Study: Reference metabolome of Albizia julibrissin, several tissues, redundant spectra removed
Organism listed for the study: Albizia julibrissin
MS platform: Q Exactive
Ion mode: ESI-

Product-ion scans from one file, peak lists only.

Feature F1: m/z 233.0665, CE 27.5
strong (>30%): 59.0126 173.0449
medium (5-30%): 93.0334 233.0664
weak (<5%): 67.0176 71.0126 111.0442 137.0233 155.0342 174.0480

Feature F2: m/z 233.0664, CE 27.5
strong (>30%): 59.0125 173.0448
medium (5-30%): 93.0334 111.0442 233.0661
weak (<5%): 67.0176 71.0126 78.9579 87.0077 96.9684 137.0235 155.0341 174.0479 191.0558

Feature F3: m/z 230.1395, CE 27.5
strong (>30%): 130.0864 230.1392
medium (5-30%): 71.0490 186.1493
weak (<5%): 76.0906 99.0442 114.0914 140.0707 168.1398 212.1270

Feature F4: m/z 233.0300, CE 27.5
strong (>30%): 59.0125 173.0448
medium (5-30%): 71.0126 93.0334 104.0342 111.0440 130.0323
weak (<5%): 67.0178 71.0489 73.0283 83.0490 85.0283 87.0076 101.0232 111.0076 137.0238 155.0341 174.0484

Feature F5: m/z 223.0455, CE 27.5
strong (>30%): 85.0283 111.0077 129.0184
medium (5-30%): 55.0176 57.0333 59.0125 71.0126 72.9919 73.0282 75.0075 83.0127 101.0235 125.0236 147.0291 205.0350 223.0457
weak (<5%): 74.9896 81.0332 86.0317 87.0075 91.0389 93.0003 99.0073 113.0236 143.0341 180.0671 193.0135 208.0376

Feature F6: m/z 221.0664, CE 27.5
strong (>30%): 59.0125 81.0080 190.9981 206.1262

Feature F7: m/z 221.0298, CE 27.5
strong (>30%): 59.0126 72.9918 75.0075
medium (5-30%): 60.9919 71.0125 87.0077 89.0232 115.0027 133.0134 145.0134 161.0447
weak (<5%): 60.0161 71.0489 73.0280 76.0114 99.0076 99.0442 105.0184 117.0180 195.1994

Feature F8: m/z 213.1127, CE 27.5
strong (>30%): 169.1226
medium (5-30%): 151.1119 170.1262 213.1129

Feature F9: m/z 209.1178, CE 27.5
strong (>30%): 209.1177
medium (5-30%): 121.0285
weak (<5%): 59.0126 83.0490 93.1277 100.8714 122.0320 124.0395 165.1279 191.1077 206.9550

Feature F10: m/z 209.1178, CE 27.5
strong (>30%): 59.0125
medium (5-30%): 121.0285 209.1177
weak (<5%): 109.0645 165.1278

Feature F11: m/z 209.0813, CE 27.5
strong (>30%): 121.0284
medium (5-30%): 91.0542 135.0445 147.0442 165.0553 209.0816
weak (<5%): 71.0126 72.9919 83.0490 85.0280 93.0331 119.0484 122.0320 124.0390 136.0157 137.0598 149.0234 161.0231 163.0391 165.0182 179.0339 194.0220 194.0581

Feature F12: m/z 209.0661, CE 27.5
strong (>30%): 57.0333 85.0282 129.0183 209.0659
medium (5-30%): 59.0125 71.0126 72.9917 83.0126 84.0203 87.0076 89.0232 111.0076 121.0283 159.0288
weak (<5%): 55.0175 68.9968 73.0281 75.0074 86.0313 87.0438 99.0075 101.0231 124.0397 141.0183 142.9977 160.0330 191.0193

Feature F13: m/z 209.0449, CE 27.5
strong (>30%): 121.0285
medium (5-30%): 122.0317 209.0450

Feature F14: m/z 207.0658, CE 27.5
strong (>30%): 133.0285 192.0421
medium (5-30%): 105.0335 177.0186 193.0455 207.0657
weak (<5%): 134.0321 149.0237 164.0470

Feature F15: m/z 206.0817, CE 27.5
strong (>30%): 58.0285 147.0443 164.0709
medium (5-30%): 70.0286 72.0078 91.0541 165.0748 206.0816
weak (<5%): 135.0444 148.0480 177.0188 192.0053 192.0418

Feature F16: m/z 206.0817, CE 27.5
strong (>30%): 58.0285 147.0443 164.0709
medium (5-30%): 70.0286 72.0078 91.0541 165.0748 206.0816
weak (<5%): 135.0444 148.0480 177.0188 192.0053 192.0418

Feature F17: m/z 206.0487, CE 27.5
strong (>30%): 119.0162 120.0114
medium (5-30%): 59.0126 72.9918 87.0076 130.9977 145.0136 206.0481
weak (<5%): 68.9970 71.0126 75.0076 86.0236 99.0078 101.0234 112.9869 116.0061 121.0150 129.0184 157.0139 177.0186

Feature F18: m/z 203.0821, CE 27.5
strong (>30%): 74.0235 116.0495 203.0821
medium (5-30%): 72.0078 117.0529 142.0653 159.0920
weak (<5%): 130.0655 186.0548

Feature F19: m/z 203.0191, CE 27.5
strong (>30%): 69.0333 71.0125 97.0283 203.0191
medium (5-30%): 72.9919 79.0176 85.0283 87.0076 95.0127 111.0076 115.0025 141.0183
weak (<5%): 57.0331 60.9917 70.0366 75.0076 83.0125 98.0318 99.0078 113.0234 123.0081 129.0183 159.0288

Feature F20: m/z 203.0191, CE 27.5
strong (>30%): 69.0333 71.0126 97.0283 203.0193
medium (5-30%): 58.0286 59.0126 72.9919 75.0076 79.0178 85.0283 87.0076 95.0127 99.0078 111.0077 113.0348 114.0185 115.0026 129.0183 131.0451 141.0184
weak (<5%): 57.0331 70.0365 74.0235 83.0126 87.0552 98.0317 100.0392 123.0077

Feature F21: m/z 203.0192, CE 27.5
strong (>30%): 69.0333 71.0125 97.0283 203.0191
medium (5-30%): 57.0332 59.0125 69.9488 69.9530 72.9919 75.0075 79.0178 85.0281 87.0075 95.0125 113.0233 115.0026 123.0077 141.0184
weak (<5%): 55.0176 58.0285 60.9918 83.0129 97.0648 99.0077 100.0393 111.0078 129.0184 129.0543

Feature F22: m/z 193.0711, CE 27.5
strong (>30%): 59.0125 71.0126 73.0282 85.0283 87.0075 97.0283 99.0076 101.0233 161.0447 193.0711
medium (5-30%): 55.0176 57.0334 58.0046 69.0333 72.9919 81.0334 83.0126 85.9996 95.0127 111.0078 113.0233 123.0079 125.0235 140.0105 141.0184 142.0267 155.0341
weak (<5%): 89.0231

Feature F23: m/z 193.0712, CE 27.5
strong (>30%): 59.0126 71.0126 73.0282 83.0126 85.0283 87.0076 97.0283 99.0077 101.0233 125.0234 161.0448 193.0711
medium (5-30%): 55.0177 57.0333 58.0046 69.0333 72.9920 81.0334 85.9996 95.0127 111.0077 113.0235 123.0079 140.0108 141.0185 142.0259 155.0342 175.0601

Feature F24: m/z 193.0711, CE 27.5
strong (>30%): 71.0126 73.0282 85.0283 87.0075 99.0076 101.0233 161.0447 193.0712
medium (5-30%): 55.0176 59.0126 69.0333 72.9920 81.0334 83.0126 95.0125 97.0284 113.0233 125.0235 141.0184 155.0341
weak (<5%): 57.0331 85.9997 89.0231 111.0076 123.0077 140.0104 162.0481 175.0604

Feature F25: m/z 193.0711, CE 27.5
strong (>30%): 59.0126 71.0126 73.0282 85.0283 87.0076 99.0077 101.0232 161.0447 193.0712
medium (5-30%): 55.0176 69.0333 72.9918 81.0334 83.0126 85.9998 95.0128 97.0284 113.0233 123.0078 125.0235 140.0105 141.0185 155.0340
weak (<5%): 111.0081 117.0183 142.0257 162.0480 175.0601

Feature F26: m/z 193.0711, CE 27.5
strong (>30%): 59.0125 71.0125 73.0282 85.0282 87.0075 99.0076 101.0232 161.0446 193.0712
medium (5-30%): 55.0176 57.0332 69.0332 72.9918 83.0126 85.9999 95.0126 97.0282 113.0235 123.0077 125.0234 140.0104 141.0184 155.0340
weak (<5%): 81.0334 89.0233 111.0076 112.0152 162.0478

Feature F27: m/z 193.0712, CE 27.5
strong (>30%): 59.0125 69.0333 71.0126 73.0283 83.0127 85.0283 87.0076 97.0284 99.0077 101.0233 161.0448 193.0714
medium (5-30%): 55.0175 57.0332 58.0047 72.9919 81.0334 85.9998 95.0127 111.0075 112.0157 113.0234 123.0080 125.0235 140.0107 141.0186 155.0340 175.0608

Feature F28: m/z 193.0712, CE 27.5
strong (>30%): 59.0126 69.0335 71.0126 73.0282 85.0283 87.0077 97.0284 99.0077 101.0234 125.0236 161.0450 193.0713
medium (5-30%): 55.0176 57.0333 72.9920 81.0334 83.0126 83.0974 85.9996 89.0230 95.0127 111.0072 113.0234 115.0228 140.0110 141.0186 155.0341 170.8496

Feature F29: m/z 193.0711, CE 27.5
strong (>30%): 71.0126 73.0282 85.0282 87.0075 99.0076 101.0232 161.0447 193.0711
medium (5-30%): 55.0176 57.0331 59.0125 69.0334 83.0126 85.9996 95.0126 97.0284 113.0231 123.0076 125.0234 141.0181 155.0339 162.0479 175.0603
weak (<5%): 72.9919 89.0230 111.0075 140.0104 159.0288

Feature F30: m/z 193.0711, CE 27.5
strong (>30%): 59.0126 71.0126 73.0282 85.0283 87.0075 99.0076 101.0232 161.0447 193.0712
medium (5-30%): 55.0176 57.0333 69.0333 69.9008 72.9917 81.0333 83.0126 85.9998 95.0127 97.0283 111.0073 113.0234 123.0079 125.0235 140.0103 141.0184 155.0340 162.0488 175.0605

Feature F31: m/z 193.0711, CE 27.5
strong (>30%): 59.0125 71.0126 73.0282 85.0283 87.0075 97.0282 99.0076 101.0233 161.0447 193.0712
medium (5-30%): 55.0176 57.0333 58.0048 69.0333 72.9919 79.0177 81.0334 83.0126 85.9998 95.0128 111.0076 113.0234 123.0077 125.0234 140.0105 141.0183 155.0345 175.0604

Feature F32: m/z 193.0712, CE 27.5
strong (>30%): 59.0125 69.0332 71.0126 73.0282 83.0125 85.0283 87.0076 97.0282 99.0076 101.0233 161.0446
medium (5-30%): 55.0175 57.0331 72.9919 81.0334 85.9997 95.0127 111.0076 112.0155 113.0232 123.0076 124.0157 125.0234 140.0107 141.0184 142.0260 155.0344 193.0716

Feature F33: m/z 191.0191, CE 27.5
strong (>30%): 87.0075 111.0076
medium (5-30%): 85.0283 129.0182 191.0190
weak (<5%): 57.0332 112.0110

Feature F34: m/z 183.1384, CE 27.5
strong (>30%): 183.1384

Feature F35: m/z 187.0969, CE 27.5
strong (>30%): 125.0961 187.0968
medium (5-30%): 59.0125 97.0647 123.0805 126.0995 145.0859
weak (<5%): 57.0333 99.0802 143.1066 169.0862

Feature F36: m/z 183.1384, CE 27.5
strong (>30%): 183.1384
weak (<5%): 59.0126 69.0333 79.0542 112.0394 124.0157 143.0478 156.0559 157.0511 168.0054

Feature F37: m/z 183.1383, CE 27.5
strong (>30%): 183.1384
weak (<5%): 69.3738

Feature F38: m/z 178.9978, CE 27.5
strong (>30%): 63.0227 65.0020 107.0128 151.0029 169.0135 178.9980
medium (5-30%): 83.0126
weak (<5%): 64.0262 87.0075 108.0162 152.0060 161.0452 170.0169

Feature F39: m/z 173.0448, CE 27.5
strong (>30%): 93.0334 111.0441 155.0341 173.0449
medium (5-30%): 59.0126 67.0176 69.0333 71.0126 81.0333 83.0490
weak (<5%): 57.0333 60.9917 73.0283 85.0283 94.0367 99.0079 109.0283 127.0393 137.0233

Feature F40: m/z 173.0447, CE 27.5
strong (>30%): 93.0334 173.0448
medium (5-30%): 59.0125 67.0176 69.0332 71.0126 83.0490 111.0440 155.0341
weak (<5%): 57.0333 60.9918 73.0281 81.0333 85.0283 94.0367 99.0439 109.0284 127.0389 137.0231 146.0346

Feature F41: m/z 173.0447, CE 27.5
strong (>30%): 93.0334 173.0448
medium (5-30%): 59.0126 67.0176 71.0126 83.0490 111.0441 155.0342
weak (<5%): 57.0332 60.9918 65.0132 69.0333 81.0333 85.0282 94.0367 109.0285 111.0805 131.0704 137.0236 146.0349

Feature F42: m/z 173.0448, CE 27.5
strong (>30%): 93.0334 173.0448
medium (5-30%): 67.0176 71.0126 111.0441
weak (<5%): 57.0332 59.0126 60.9919 69.0333 81.0334 83.0489 85.0283 94.0368 109.0285 137.0235 155.0340

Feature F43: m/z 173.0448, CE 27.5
strong (>30%): 71.0126 93.0334 111.0077 173.0447
medium (5-30%): 57.0333 58.0285 59.0125 67.0176 68.9970 72.9918 73.0283 74.0235 75.0074 83.0127 85.0283 87.0075 99.0076 111.0441 112.0394 127.0027 142.9977 154.9978
weak (<5%): 55.0177 69.0333 94.0287 112.0108 115.0026 155.0350

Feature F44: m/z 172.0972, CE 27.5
strong (>30%): 93.0334 130.0863
medium (5-30%): 67.0176 111.0440 131.0898 172.0968
weak (<5%): 58.0285 59.0125 69.0333 71.0126 83.0491 128.1071 155.0341

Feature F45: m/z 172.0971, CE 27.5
strong (>30%): 93.0334 130.0864
medium (5-30%): 67.0176 71.0126 111.0440 131.0899 172.0971
weak (<5%): 59.0126 69.0333 83.0491 128.1071 155.0341

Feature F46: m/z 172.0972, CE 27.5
strong (>30%): 93.0334 130.0863
medium (5-30%): 67.0176 172.0970
weak (<5%): 59.0125 71.0125 111.0441 128.1071 131.0900 155.0340

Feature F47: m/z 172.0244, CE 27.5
strong (>30%): 66.0336 72.9919 85.0283 87.0076 93.0334 110.0238 111.0077
medium (5-30%): 57.0332 67.0176 68.9969 71.0127 78.9578 82.0287 83.0126 96.9685 99.0077 111.0440 112.0030 127.0027 128.0341 128.0708 129.0182 154.9982 172.0245
weak (<5%): 59.0126 73.0283 126.0551 142.9980

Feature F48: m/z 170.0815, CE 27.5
strong (>30%): 71.0126 124.0758 170.0816
medium (5-30%): 65.0132 71.0489 72.9918 81.0209 89.0132 125.0961 127.1118 144.0559 153.0915
weak (<5%): 52.0177 57.0333 59.0125 85.0649 98.0236 98.0598 99.0804 102.8886 105.0444 108.0810 125.0792 130.0405 143.0352

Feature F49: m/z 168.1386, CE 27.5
strong (>30%): 58.0285
medium (5-30%): 125.0233
weak (<5%): 168.1384

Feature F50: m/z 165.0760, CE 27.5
strong (>30%): 59.0126 71.0126 75.0075 87.0076 89.0232 105.0183
medium (5-30%): 55.0176 72.9919 73.0283 83.0489 85.0282 99.0075 101.0232 121.0288 129.0184 147.0291 165.0761
weak (<5%): 57.0332 69.0333 70.0602 81.0334 83.0128 87.0439 103.0388 111.0441 115.0390 117.0184 147.0657

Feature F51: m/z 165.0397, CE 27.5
strong (>30%): 75.0075 87.0076 105.0182 165.0397
medium (5-30%): 59.0125 71.0126 72.9919 99.0076 129.0184
weak (<5%): 55.0176 73.0283 89.0232 101.0232 117.0186 147.0291
